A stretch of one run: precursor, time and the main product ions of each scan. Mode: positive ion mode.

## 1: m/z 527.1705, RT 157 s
[527.164,100.0] / [525.188,13.4] / [469.099,10.5] / [395.187,14.5] / [365.145,28.5] /
[339.154,14.0] / [317.084,33.5] / [315.128,11.8] / [286.171,12.0] / [283.149,14.0] /
[273.094,14.1] / [271.112,11.0] / [267.117,14.0] / [228.079,10.7] / [225.057,16.7] /
[223.104,11.2] / [197.024,14.9] / [190.045,12.0] / [172.144,10.5] / [163.080,14.9] /
[151.031,11.6] / [109.072,13.0]

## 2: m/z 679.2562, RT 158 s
[366.138,23.1] / [365.137,100.0] / [365.073,6.1] / [338.106,11.3] / [337.104,57.0]

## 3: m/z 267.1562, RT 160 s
[267.153,100.0] / [265.137,5.7] / [263.061,2.2] / [251.130,2.1] / [250.103,5.0] /
[249.110,25.4] / [249.076,3.9] / [233.102,2.6] / [219.092,3.0] / [208.149,2.4] /
[208.067,2.1] / [207.098,3.9] / [205.122,2.5] / [204.062,2.5] / [199.063,4.4] /
[188.038,2.1] / [173.048,2.1] / [169.158,2.5] / [167.072,2.4] / [163.100,3.2] /
[157.063,2.7] / [149.092,2.5]

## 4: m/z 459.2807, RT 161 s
[456.840,15.4] / [371.215,16.8] / [310.170,18.5] / [284.124,15.8] / [267.144,17.4] /
[265.149,16.1] / [261.118,19.1] / [251.124,48.0] / [249.119,42.6] / [233.076,23.5] /
[223.235,16.8] / [195.128,17.8] / [193.083,16.4] / [177.114,100.0] / [167.071,17.8] /
[161.077,22.1] / [151.069,17.4] / [139.152,17.4] / [133.088,100.0] / [131.036,17.8] /
[89.063,39.3] / [87.039,18.5]

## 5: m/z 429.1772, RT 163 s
[252.134,11.3] / [251.126,100.0] / [249.114,8.4] / [234.118,10.2] / [233.117,42.1] /
[233.066,4.3] / [221.120,4.8] / [219.104,7.1] / [207.104,10.7] / [205.083,7.2] /
[201.091,13.8] / [189.094,5.9] / [179.056,14.7] / [175.074,6.0] / [173.089,5.7] /
[173.060,6.3] / [169.065,4.9] / [167.056,4.8] / [133.054,5.6]

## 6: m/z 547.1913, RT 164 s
[545.195,11.4] / [338.103,18.4] / [337.103,100.0] / [337.024,4.6] / [233.092,8.1] /
[233.069,5.9]

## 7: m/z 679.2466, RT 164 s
[367.143,5.0] / [366.136,20.1] / [365.134,100.0] / [365.058,10.2] / [338.110,12.6] /
[337.104,58.1]

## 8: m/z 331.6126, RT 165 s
[320.090,6.5] / [315.130,7.3] / [295.094,7.4] / [294.211,7.7] / [283.090,8.5] /
[267.067,8.2] / [259.108,8.7] / [253.080,14.1] / [249.115,10.4] / [226.048,6.8] /
[206.106,7.6] / [190.996,7.2] / [181.051,10.9] / [180.973,8.9] / [175.082,6.4] /
[171.127,6.6] / [167.072,7.2] / [151.078,6.7] / [150.053,6.3] / [149.060,100.0] /
[116.985,7.4] / [105.032,12.1]

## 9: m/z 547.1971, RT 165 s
[547.200,6.6] / [545.199,27.1] / [338.106,18.7] / [338.070,4.3] / [337.105,100.0] /
[233.077,13.5]

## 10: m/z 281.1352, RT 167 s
[281.135,100.0] / [279.232,2.9] / [279.149,3.5] / [279.129,3.7] / [265.263,2.8] /
[265.240,2.6] / [265.138,7.2] / [257.070,3.2] / [253.074,2.9] / [239.135,3.8] /
[227.139,3.5] / [217.125,2.8] / [207.098,2.9] / [203.139,2.7] / [199.101,3.0] /
[181.083,2.7] / [169.065,3.7] / [165.095,5.1] / [161.089,3.4] / [143.103,3.0] /
[123.038,2.8] / [97.064,3.4]

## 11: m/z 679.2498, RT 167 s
[367.170,5.3] / [366.135,22.3] / [365.133,100.0] / [338.112,10.7] / [337.098,31.7]

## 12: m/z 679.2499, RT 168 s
[366.131,35.7] / [365.136,100.0] / [363.151,4.5] / [338.107,10.9] / [337.104,61.7]

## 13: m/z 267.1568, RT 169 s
[267.155,100.0] / [264.077,4.6] / [249.112,29.3] / [248.128,6.7] / [231.146,5.8] /
[231.100,7.8] / [219.104,4.6] / [218.995,4.1] / [205.100,3.9] / [204.084,4.6] /
[189.054,3.9] / [187.067,7.3] / [186.056,5.0] / [160.082,4.7] / [159.084,5.8] /
[141.091,14.0] / [127.152,4.3] / [110.067,5.0] / [100.077,3.8] / [99.080,4.8] /
[99.047,4.4] / [95.087,4.1]

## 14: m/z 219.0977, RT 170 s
[219.099,100.0] / [215.016,9.1] / [202.124,17.4] / [201.115,19.7] / [201.101,16.4] /
[197.012,24.5] / [189.099,9.3] / [183.107,7.3] / [178.998,9.5] / [178.972,12.7] /
[175.143,11.6] / [174.071,11.4] / [173.117,65.0] / [173.084,13.3] / [173.040,6.8] /
[155.112,23.7] / [155.060,10.4] / [144.064,10.4] / [137.076,10.6] / [109.098,16.8] /
[105.032,18.7] / [105.012,10.0]

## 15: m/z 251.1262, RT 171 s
[251.126,100.0] / [249.111,13.3] / [249.065,3.0] / [235.122,3.5] / [235.097,3.9] /
[233.117,8.9] / [232.132,2.9] / [223.082,2.4] / [221.123,3.0] / [219.083,4.3] /
[215.021,2.6] / [204.055,2.9] / [201.072,2.0] / [183.093,3.5] / [175.109,4.3] /
[167.118,2.5] / [163.039,2.0] / [162.005,5.1] / [161.067,2.7] / [149.126,3.2] /
[147.079,5.1] / [120.087,4.1]

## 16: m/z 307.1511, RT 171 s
[307.148,100.0] / [305.237,6.5] / [305.176,7.2] / [305.122,12.2] / [305.050,12.0] /
[289.138,15.4] / [271.036,8.6] / [267.085,11.6] / [261.053,5.7] / [259.050,8.6] /
[218.079,14.3] / [197.058,12.0] / [187.100,23.6] / [187.079,15.6] / [174.058,5.9] /
[159.081,3.6]

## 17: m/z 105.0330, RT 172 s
[105.033,100.0]

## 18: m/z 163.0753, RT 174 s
[163.071,75.4] / [132.052,10.7] / [107.067,100.0] / [105.033,26.5] / [104.995,10.9] /
[101.095,26.9]

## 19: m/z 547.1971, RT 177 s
[545.190,12.1] / [509.115,5.0] / [371.175,9.1] / [365.133,5.4] / [338.107,16.1] /
[338.029,6.3] / [337.103,100.0] / [319.111,5.1] / [305.132,14.6] / [303.112,5.8] /
[273.133,4.5] / [267.160,14.1] / [233.086,8.9] / [232.063,4.7] / [227.128,7.4] /
[220.087,6.5] / [209.105,4.8] / [181.110,4.2] / [181.087,5.4] / [181.045,4.8] /
[165.090,5.1] / [163.119,4.2]

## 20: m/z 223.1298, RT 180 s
[223.134,100.0] / [207.136,2.0] / [207.104,2.8] / [205.125,3.8] / [204.137,3.4] /
[200.979,5.1] / [179.097,4.5] / [178.084,4.7] / [161.133,3.2] / [159.127,3.8] /
[141.058,4.8] / [121.103,4.6]

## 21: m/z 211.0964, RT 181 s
[211.099,100.0] / [193.127,7.8] / [175.143,5.9] / [175.115,5.7] / [169.082,7.8] /
[167.094,8.3] / [166.111,6.7] / [153.088,6.7] / [150.059,5.7] / [149.062,91.6] /
[149.020,7.4] / [148.993,6.5] / [133.101,6.5] / [107.071,5.8] / [105.940,4.5] /
[105.035,21.0] / [93.077,10.1] / [78.952,10.2]

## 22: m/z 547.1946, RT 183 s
[547.198,20.2] / [365.141,5.2] / [338.106,15.5] / [337.105,100.0] / [323.181,5.0] /
[307.151,15.3] / [233.081,20.5] / [167.060,4.2]

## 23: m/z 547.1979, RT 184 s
[338.107,29.1] / [337.104,100.0] / [308.156,4.3] / [307.151,13.9] / [305.140,4.2] /
[267.166,4.3] / [233.079,6.3] / [233.042,5.5] / [181.051,6.6]

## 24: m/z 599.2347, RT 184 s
[597.202,6.4] / [579.227,6.5] / [365.136,8.5] / [359.151,5.4] / [354.216,5.1] /
[343.101,32.9] / [337.108,17.6] / [326.092,7.3] / [285.140,6.2] / [283.154,12.5] /
[265.117,13.4] / [257.117,5.8] / [249.117,5.7] / [217.085,6.7] / [199.054,13.0] /
[190.072,6.3] / [184.063,4.9] / [183.052,10.0] / [182.059,8.5] / [181.050,100.0] /
[167.070,7.2] / [149.064,4.9]

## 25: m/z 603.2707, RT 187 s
[433.175,5.7] / [417.179,4.5] / [416.166,16.9] / [415.164,100.0] / [395.210,6.2] /
[366.146,5.0] / [365.135,13.9] / [291.118,5.1] / [263.079,18.8] / [261.117,7.5] /
[245.073,14.4] / [227.059,14.1] / [181.052,5.7]

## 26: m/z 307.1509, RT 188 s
[307.152,100.0] / [305.240,1.6] / [305.145,3.5] / [305.090,2.4] / [291.209,1.6] /
[289.156,1.5] / [288.094,1.5] / [265.179,1.5] / [263.166,1.8] / [261.153,1.4] /
[260.095,1.3] / [247.001,1.5] / [245.074,1.4] / [228.941,1.6] / [219.027,1.3] /
[177.092,2.1] / [175.112,1.5] / [139.001,1.7] / [125.097,1.4] / [109.103,1.7] /
[99.076,1.3] / [96.088,1.7]

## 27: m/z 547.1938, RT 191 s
[545.227,5.9] / [365.121,4.2] / [343.106,6.4] / [338.115,16.5] / [338.066,5.0] /
[337.104,100.0] / [335.176,4.2] / [335.142,4.5] / [309.200,4.5] / [307.152,5.4] /
[295.145,4.3] / [283.148,5.9] / [283.084,5.4] / [265.135,5.0] / [233.081,39.5] /
[181.049,18.5]

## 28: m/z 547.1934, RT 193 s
[338.108,28.8] / [337.100,100.0] / [335.177,8.0] / [307.150,4.5] / [303.091,4.9] /
[233.079,11.9] / [181.051,17.7]

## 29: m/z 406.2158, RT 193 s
[393.736,38.9] / [389.251,29.7] / [383.066,35.4] / [369.224,33.2] / [364.211,24.0] /
[347.119,24.0] / [337.112,26.3] / [334.104,33.7] / [333.143,27.4] / [267.129,46.3] /
[267.047,37.1] / [257.042,26.3] / [233.062,100.0] / [220.167,26.9] / [204.081,33.7] /
[194.086,29.7] / [186.128,32.0] / [181.090,25.1] / [181.052,36.0] / [163.080,57.1] /
[160.995,24.0] / [90.054,28.0]

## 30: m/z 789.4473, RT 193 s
[789.448,100.0] / [578.287,7.3] / [531.299,8.6] / [515.344,7.2] / [496.270,9.4] /
[489.290,6.6] / [445.207,15.0] / [429.279,7.7] / [422.211,6.9] / [381.953,9.1] /
[346.175,6.3] / [337.095,11.4] / [306.084,7.8] / [271.172,9.3] / [251.151,7.8] /
[223.108,6.5] / [197.133,7.2] / [197.085,12.1] / [169.093,11.3] / [165.075,6.7] /
[153.047,7.5] / [125.059,7.0]

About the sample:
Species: Homo sapiens
MS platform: maXis
Study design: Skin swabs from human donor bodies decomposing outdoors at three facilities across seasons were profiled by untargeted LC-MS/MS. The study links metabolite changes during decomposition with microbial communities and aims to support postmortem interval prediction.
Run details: material: skin swab; treatment: decomposition of donor body outdoors; clinical group: deceased; extract: 80% methanol; method: reverse phase C18, positive ESI, maXis II
Dataset: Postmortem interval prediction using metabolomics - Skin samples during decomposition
